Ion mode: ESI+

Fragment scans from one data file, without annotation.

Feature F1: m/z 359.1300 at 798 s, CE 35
strong (>30%): 183.0992 327.1213
medium (5-30%): 149.0709 183.0804 184.0369 199.0212 201.1232 212.0376 229.1182 326.1134

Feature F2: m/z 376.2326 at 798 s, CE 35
strong (>30%): 151.1116 179.1066 216.0654 243.0874 253.1433 281.1381
medium (5-30%): 133.1012 201.0519 201.1385 215.1275

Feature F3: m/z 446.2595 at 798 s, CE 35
strong (>30%): 429.1485
medium (5-30%): 430.1178

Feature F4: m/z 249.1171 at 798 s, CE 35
strong (>30%): 227.1040
medium (5-30%): 205.0909
weak (<5%): 161.0647 183.0778 196.0856 218.0986 228.1066 233.0698

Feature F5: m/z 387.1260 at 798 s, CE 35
strong (>30%): 211.0941 371.2276
medium (5-30%): 207.0877 211.1310 212.0976 369.1160
weak (<5%): 211.1805 327.0748 368.9928 382.9395

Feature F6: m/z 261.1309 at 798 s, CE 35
strong (>30%): 219.8978 237.9083 243.1012
medium (5-30%): 182.0812 201.1120 216.1129 234.0788 237.9913 243.1376 244.0960

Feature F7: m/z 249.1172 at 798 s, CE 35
strong (>30%): 227.0967
medium (5-30%): 183.0830
weak (<5%): 161.0687 183.0724 196.0798 196.0914 228.0987 228.1140 232.1622 232.1770

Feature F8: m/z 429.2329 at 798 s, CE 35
strong (>30%): 133.0878 147.0675 191.0953 411.2025
medium (5-30%): 221.1434 235.1083 251.1554 295.1836 327.2116 367.2086

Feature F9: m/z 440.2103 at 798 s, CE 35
strong (>30%): 255.1743 265.1060 265.1414 283.1692 301.1797 351.1623
medium (5-30%): 137.0596 264.1225 352.1652 423.1278

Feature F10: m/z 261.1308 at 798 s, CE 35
strong (>30%): 239.0401
medium (5-30%): 152.0315 197.0295 216.1129 219.8977 226.0323 237.9082 240.0405 243.1007 243.1136

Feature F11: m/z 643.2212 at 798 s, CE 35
strong (>30%): 467.2028
medium (5-30%): 467.2356

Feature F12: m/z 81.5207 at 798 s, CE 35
strong (>30%): 70.0127 79.0180
medium (5-30%): 56.9649 61.0075

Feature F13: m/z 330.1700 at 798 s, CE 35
strong (>30%): 182.1213
weak (<5%): 109.1026 150.0940 183.1144 271.1617 288.9569 288.9773 306.9661 306.9885 314.1667

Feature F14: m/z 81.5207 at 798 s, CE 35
strong (>30%): 56.9657 79.0193
medium (5-30%): 70.0124

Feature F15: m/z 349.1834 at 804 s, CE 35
strong (>30%): 174.0548 332.0764 349.1832
medium (5-30%): 130.0650 169.1221 268.9978 269.9935 314.0660 326.9737 332.1506

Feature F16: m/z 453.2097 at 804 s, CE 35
strong (>30%): 328.2220 394.1938 394.2269 395.2292
medium (5-30%): 292.1086 292.1296 393.2233 394.1630 395.1957 443.1028

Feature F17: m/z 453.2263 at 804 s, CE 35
strong (>30%): 292.1298 328.2221
medium (5-30%): 274.0992 274.1181 327.2380 329.2253 393.0997 394.1340 394.1669 435.2322

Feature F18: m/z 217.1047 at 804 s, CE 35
strong (>30%): 176.9767
medium (5-30%): 189.0965 190.0091 193.9958 194.9681 194.9787 199.1055 199.1176 199.9819 199.9938

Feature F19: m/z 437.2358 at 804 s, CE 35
strong (>30%): 261.1096 437.2354
medium (5-30%): 261.0739 261.1234 262.1072 262.1434 356.7995 394.2445 419.1328
weak (<5%): 261.1462

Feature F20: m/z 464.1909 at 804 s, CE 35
strong (>30%): 213.0908 389.1227 407.1883
medium (5-30%): 287.1245 288.0902 288.1240 288.1583 289.1041 289.1403 390.1263

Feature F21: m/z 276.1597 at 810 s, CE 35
strong (>30%): 199.0694 199.0812 252.8644 252.8815 259.1240
medium (5-30%): 173.0644 196.0401 235.9684 258.1404 259.1414

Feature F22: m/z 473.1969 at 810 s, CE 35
strong (>30%): 371.1476 371.1778
medium (5-30%): 195.0643 239.0770 239.0923 265.1091 283.1206 433.1827 433.2205 455.2043

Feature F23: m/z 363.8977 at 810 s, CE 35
strong (>30%): 322.8704 340.8811
medium (5-30%): 170.1540 188.1645 341.0204 341.8832 345.1129 346.1296 346.1751 358.8922

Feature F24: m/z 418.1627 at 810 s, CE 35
strong (>30%): 362.0834
weak (<5%): 168.0514 169.0639 242.1366 257.0763 275.0878 326.0890 344.0738 344.1007 363.0861

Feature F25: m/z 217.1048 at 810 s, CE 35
strong (>30%): 176.9719
medium (5-30%): 171.1168 190.0035 193.9901 194.0022 194.9739 199.1119 199.9879 201.0944 208.0142

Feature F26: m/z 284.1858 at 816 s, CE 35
strong (>30%): 225.1050 225.1192
medium (5-30%): 95.0854 226.1083
weak (<5%): 124.0866 141.0944 144.1055 226.1227 268.0878 268.1062

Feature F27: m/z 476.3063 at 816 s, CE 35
strong (>30%): 459.2009
medium (5-30%): 460.1544
weak (<5%): 460.1718

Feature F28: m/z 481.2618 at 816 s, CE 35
strong (>30%): 481.2279

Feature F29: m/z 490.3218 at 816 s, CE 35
strong (>30%): 459.2563
medium (5-30%): 460.3012
weak (<5%): 177.1155 309.2002 353.2286 371.2404 415.2690 431.1524 473.2346 473.2782

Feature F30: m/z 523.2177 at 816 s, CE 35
strong (>30%): 213.0910 293.1535 311.1640 329.1745 348.1608 504.2337 505.2382
medium (5-30%): 161.0593 330.1775 347.2032

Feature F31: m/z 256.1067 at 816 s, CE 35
strong (>30%): 183.0829 205.0845 227.1113
medium (5-30%): 181.0671 203.0812 212.0740 225.0954 234.0861 247.0932 247.1098

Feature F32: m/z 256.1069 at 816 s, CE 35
strong (>30%): 205.0847 227.0967
medium (5-30%): 174.0773 181.0569 181.0672 196.0798 203.0814 212.0741 212.0870 240.1310

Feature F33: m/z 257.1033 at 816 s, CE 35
strong (>30%): 160.0455 182.0586 204.0717 226.0848 235.0901
medium (5-30%): 161.0457 183.0588 205.0719 215.0590 240.1228

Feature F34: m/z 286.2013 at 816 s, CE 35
strong (>30%): 227.0935
medium (5-30%): 84.9550 97.0657 125.0445
weak (<5%): 228.0634 228.0908 270.0304

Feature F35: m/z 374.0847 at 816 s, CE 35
strong (>30%): 198.0569 356.0576
medium (5-30%): 197.1194 198.0451 240.0693 264.0521 264.0702 328.0897 357.0608 357.0893

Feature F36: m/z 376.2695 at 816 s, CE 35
strong (>30%): 151.1507 161.1354 179.1466 197.1578
medium (5-30%): 165.0942 281.1630 281.1829 298.1603 298.1820 299.1940

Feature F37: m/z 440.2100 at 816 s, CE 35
strong (>30%): 255.1638 255.1809 283.1770 301.1666
medium (5-30%): 256.1843 265.1132 283.1571 301.1885 351.1459 394.2187

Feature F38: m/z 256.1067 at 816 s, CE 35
strong (>30%): 205.0909 225.0884 227.1040
medium (5-30%): 161.0647 183.0778 196.0856 203.0753 212.0806 218.0987 234.0937

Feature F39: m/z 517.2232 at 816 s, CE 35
strong (>30%): 324.1706 342.1813 415.1913 473.2591 517.2230
medium (5-30%): 239.0866 265.1023 327.1390 477.2305 497.2170

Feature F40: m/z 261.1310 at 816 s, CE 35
strong (>30%): 230.0657 230.0805 237.9006 237.9162
medium (5-30%): 219.8914 219.9047 234.0711 234.0862 237.8890 255.9274

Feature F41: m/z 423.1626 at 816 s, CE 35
strong (>30%): 247.1004 365.1402 365.1697
medium (5-30%): 247.0841 247.1205 247.1366 364.1782 366.1735 406.1298 406.1642

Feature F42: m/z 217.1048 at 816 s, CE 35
strong (>30%): 176.9719 194.9826 201.0945 208.0141
medium (5-30%): 141.0910 171.1169 193.9902 194.0024 199.1118 212.9845

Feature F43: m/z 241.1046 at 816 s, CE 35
strong (>30%): 219.1151 224.1027
medium (5-30%): 114.0661 133.0857 179.1042 196.0967 197.1020 212.0705 220.1145 223.0950

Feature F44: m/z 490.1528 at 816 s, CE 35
strong (>30%): 314.1302 362.2116 380.1471 459.2973 473.2341 473.2779
medium (5-30%): 312.2262 315.1334 362.1825 459.2562

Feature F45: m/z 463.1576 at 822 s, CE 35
strong (>30%): 287.1252
medium (5-30%): 203.0703 287.0897 288.1284
weak (<5%): 305.1019 320.1344 337.1622 384.0756 389.1227 404.1695

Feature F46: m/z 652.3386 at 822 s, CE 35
strong (>30%): 459.2231
weak (<5%): 221.0519 309.1798 415.2261 460.1317 460.1463

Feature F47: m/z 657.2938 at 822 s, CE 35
strong (>30%): 481.1846
weak (<5%): 482.1297 482.2512

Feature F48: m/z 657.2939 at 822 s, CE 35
strong (>30%): 481.2092
weak (<5%): 482.0676 482.1660

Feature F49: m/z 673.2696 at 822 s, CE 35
strong (>30%): 497.1579
medium (5-30%): 655.2074
weak (<5%): 498.1125 498.1348

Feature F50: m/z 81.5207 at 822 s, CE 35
strong (>30%): 56.9656 61.0083
weak (<5%): 51.9406 55.0625 61.9228 73.9366 75.0917

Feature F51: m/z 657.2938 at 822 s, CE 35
strong (>30%): 481.2029
medium (5-30%): 482.1278

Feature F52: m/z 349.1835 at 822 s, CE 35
strong (>30%): 263.0576 320.0552
medium (5-30%): 174.0547 248.0342 262.0134 269.0333 307.0474 313.1256 332.0763 349.1833

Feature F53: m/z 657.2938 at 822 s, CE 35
strong (>30%): 481.2364
medium (5-30%): 482.2840

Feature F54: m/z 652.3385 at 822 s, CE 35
strong (>30%): 459.2563
weak (<5%): 221.1433 265.1715 309.1999 327.2115 353.2285 415.2689 441.2862

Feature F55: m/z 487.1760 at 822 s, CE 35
strong (>30%): 429.1491
medium (5-30%): 430.1896
weak (<5%): 327.1492 397.1877 397.2208 411.1748 443.1929

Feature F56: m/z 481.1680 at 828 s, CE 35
strong (>30%): 423.1387
medium (5-30%): 277.1034 305.1097 379.1094 379.1414 424.1421 424.1806 437.1861
weak (<5%): 233.0750 305.1590

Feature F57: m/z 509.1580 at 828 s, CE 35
strong (>30%): 275.0362 275.0552 279.0697 319.0597 323.1174 363.1125 367.1465 385.1580 451.1700
medium (5-30%): 411.1400

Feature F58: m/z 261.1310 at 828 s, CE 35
strong (>30%): 219.8978 230.0731 237.9083 243.1411
medium (5-30%): 129.0659 130.0500 216.1132 234.0786 242.1580 244.0965

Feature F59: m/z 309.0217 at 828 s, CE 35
strong (>30%): 267.9951 286.0058 291.1194
medium (5-30%): 133.0858 268.0866 268.9968 274.0917 286.0968 290.1399 304.0164

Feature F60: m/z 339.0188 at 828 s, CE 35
strong (>30%): 315.9890
medium (5-30%): 298.0014 333.9984
weak (<5%): 299.0047 335.0015 335.0276

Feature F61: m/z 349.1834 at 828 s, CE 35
strong (>30%): 174.0548 313.1264 332.0761 349.1829
medium (5-30%): 130.0651 251.0227 269.0328 308.9627 314.0659 318.1454

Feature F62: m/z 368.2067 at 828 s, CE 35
strong (>30%): 119.0871 143.0878 145.0670 147.0827 161.0904 207.0936 249.1185 263.1348 334.0770 334.1024

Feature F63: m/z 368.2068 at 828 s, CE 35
strong (>30%): 147.0829 207.1062 291.1310
medium (5-30%): 119.0872 145.0671 171.0743 207.0935 249.1186 263.1349 334.1026

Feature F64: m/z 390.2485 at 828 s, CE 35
strong (>30%): 147.1192 165.1303 175.1150 267.1664 295.1413 372.0815
medium (5-30%): 211.1248 271.1615 313.1742 372.0516

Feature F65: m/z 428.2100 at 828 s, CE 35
strong (>30%): 231.1436 253.1653 305.1437 305.1662 323.1532 323.1775 410.1797 411.1637 411.2149
medium (5-30%): 253.1480

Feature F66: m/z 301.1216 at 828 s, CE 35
strong (>30%): 138.0913
medium (5-30%): 283.1111 283.1752
weak (<5%): 139.0945 164.0375 241.0157 257.0583 284.1787

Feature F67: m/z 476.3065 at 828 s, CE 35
strong (>30%): 459.1982
medium (5-30%): 460.1465 460.1751

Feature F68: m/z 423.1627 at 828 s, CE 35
strong (>30%): 247.1203 247.1366 365.1403 365.1697
medium (5-30%): 247.0844 247.1011 364.1784 366.1731 377.0989 377.1302

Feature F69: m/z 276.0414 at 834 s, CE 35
strong (>30%): 182.9835 234.9917 235.0278 253.0380 253.9985
medium (5-30%): 154.0862 196.0342 211.0762 236.0006 253.0021

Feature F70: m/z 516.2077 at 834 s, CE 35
strong (>30%): 340.1753 499.2749
medium (5-30%): 226.1075 341.1779 480.1854 498.1971 500.2778
weak (<5%): 339.1198 340.1227 405.1776

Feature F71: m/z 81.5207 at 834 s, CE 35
strong (>30%): 70.0127 79.0180
medium (5-30%): 56.9650 61.0074

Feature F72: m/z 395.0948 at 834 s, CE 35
strong (>30%): 219.0543
medium (5-30%): 199.0256 219.1046 220.0575 220.0713 376.0787 376.1090 377.1115 377.1774 377.2090

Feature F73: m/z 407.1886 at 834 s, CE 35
strong (>30%): 349.1944
medium (5-30%): 349.2163 350.1704 350.1980
weak (<5%): 231.0686 327.0464 327.0713 346.9969 364.9790 365.0084

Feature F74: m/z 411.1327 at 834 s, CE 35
strong (>30%): 199.0684 225.0488 243.0600 323.1628 367.1257 367.1553
medium (5-30%): 181.0573 225.0346 235.1014 387.9897

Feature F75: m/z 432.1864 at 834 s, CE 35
strong (>30%): 203.1111
medium (5-30%): 157.1039 402.3146
weak (<5%): 175.1151 204.1022 221.1224 379.1209 402.2808 415.2332 415.2691

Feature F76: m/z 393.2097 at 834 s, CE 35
strong (>30%): 259.0825 393.2094
medium (5-30%): 217.0842 218.0423 263.1140 306.0395 313.0854 351.0733 364.0814 376.0962

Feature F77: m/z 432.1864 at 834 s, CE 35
strong (>30%): 203.0989
medium (5-30%): 157.1039 175.1150 221.1223 379.1208 379.1518 397.1300 397.1636 402.3145 415.2690

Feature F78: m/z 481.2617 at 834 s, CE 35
strong (>30%): 481.1992

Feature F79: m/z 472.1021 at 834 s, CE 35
strong (>30%): 296.0699 454.0910
medium (5-30%): 295.1523 295.1884 297.0732
weak (<5%): 296.1536 297.1673 374.9167 453.2095 455.0959

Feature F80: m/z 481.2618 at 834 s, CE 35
strong (>30%): 423.1394

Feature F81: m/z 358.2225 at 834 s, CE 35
strong (>30%): 133.1032 151.1144 179.1102 254.0052 254.1534
medium (5-30%): 253.1331 281.1462 299.1578 315.0284 316.0123

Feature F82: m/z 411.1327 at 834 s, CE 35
strong (>30%): 199.0685 225.0489 367.1554
medium (5-30%): 181.0574 199.0568 225.0348 261.0717 323.1386 323.1630 387.9904

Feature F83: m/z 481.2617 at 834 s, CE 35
strong (>30%): 481.1908

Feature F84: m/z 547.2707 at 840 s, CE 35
strong (>30%): 269.0308 487.2382 489.1677
medium (5-30%): 255.0515 313.0568 445.1358 488.2417 490.1713 503.1779 529.3732

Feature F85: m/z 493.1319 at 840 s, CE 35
strong (>30%): 317.0994
medium (5-30%): 316.1522 318.1030 450.1442
weak (<5%): 257.9802 317.1349 317.1544 374.0852 470.7328 475.2642

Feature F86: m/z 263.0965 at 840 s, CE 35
strong (>30%): 240.0858
medium (5-30%): 103.0410 164.9249 168.0588 181.0672 190.0619 190.0728
weak (<5%): 181.0569 226.0981 235.1038

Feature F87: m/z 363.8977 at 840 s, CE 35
strong (>30%): 322.8705 340.8809 346.1765
medium (5-30%): 170.1542 188.1641 235.0760 303.1701 323.0102 341.0209 358.8912

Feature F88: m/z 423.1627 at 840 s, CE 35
strong (>30%): 365.1403 365.1696
medium (5-30%): 178.2294 247.1008 247.1207 247.1368 364.1485 364.1780 366.1439 366.1731

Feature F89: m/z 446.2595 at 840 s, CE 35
strong (>30%): 429.2114
medium (5-30%): 411.2368 429.1870 430.2149 430.2522
weak (<5%): 209.0482 323.1785 359.1236 411.2017 428.3305

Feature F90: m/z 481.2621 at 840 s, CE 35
strong (>30%): 481.2617
medium (5-30%): 305.1011 305.1566
weak (<5%): 203.0704 204.0735 304.1542 305.1357 306.1337 306.1701 323.0466

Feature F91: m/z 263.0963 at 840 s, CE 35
strong (>30%): 203.0752 212.0805 225.0883 234.0936 240.0936
medium (5-30%): 181.0621 190.0674
weak (<5%): 103.0390 168.0542 183.0777

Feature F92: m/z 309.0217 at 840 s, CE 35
strong (>30%): 267.9949 286.0055 291.1199
medium (5-30%): 134.0600 268.9968 287.0077 290.1053 290.1385 290.1744 304.0162

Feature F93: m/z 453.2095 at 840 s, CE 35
strong (>30%): 394.1938 394.2269 395.2291
medium (5-30%): 277.1481 277.1846 393.0668 393.0993 393.1906 393.2233 395.1956

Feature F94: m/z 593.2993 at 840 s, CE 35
strong (>30%): 288.1343 401.2184 459.2561 515.2611
medium (5-30%): 260.1394 289.1377 460.2586 516.2634 584.2922 584.7871

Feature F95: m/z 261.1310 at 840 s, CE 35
strong (>30%): 237.9006 237.9163 243.1317 243.1494 255.9104 255.9276
medium (5-30%): 135.0473 243.0935 243.1086 244.0891

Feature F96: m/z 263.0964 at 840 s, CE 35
strong (>30%): 225.0953
medium (5-30%): 164.9248 181.0569 181.0671 190.0618 190.0728 234.0861
weak (<5%): 103.0410 168.0588 226.0983

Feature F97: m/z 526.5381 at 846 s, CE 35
strong (>30%): 505.8710 506.2055 506.5389
medium (5-30%): 467.2247 506.8722 509.1906 511.2015 511.5368 514.5303 514.8653

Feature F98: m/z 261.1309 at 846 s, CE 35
strong (>30%): 216.1130 219.9901 221.0230 237.9083 237.9779 238.0009 239.0340 243.1014
medium (5-30%): 238.0382 243.1375

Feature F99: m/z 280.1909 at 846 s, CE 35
strong (>30%): 262.1713
medium (5-30%): 264.1118 264.1298
weak (<5%): 135.0473 152.0356 169.0630 201.1214 201.1334 263.1745 263.1927

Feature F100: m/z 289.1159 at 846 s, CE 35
strong (>30%): 201.1057 202.0899
medium (5-30%): 202.0776 247.0970 265.8942 265.9130 271.0962 271.1151 273.1062 273.1250
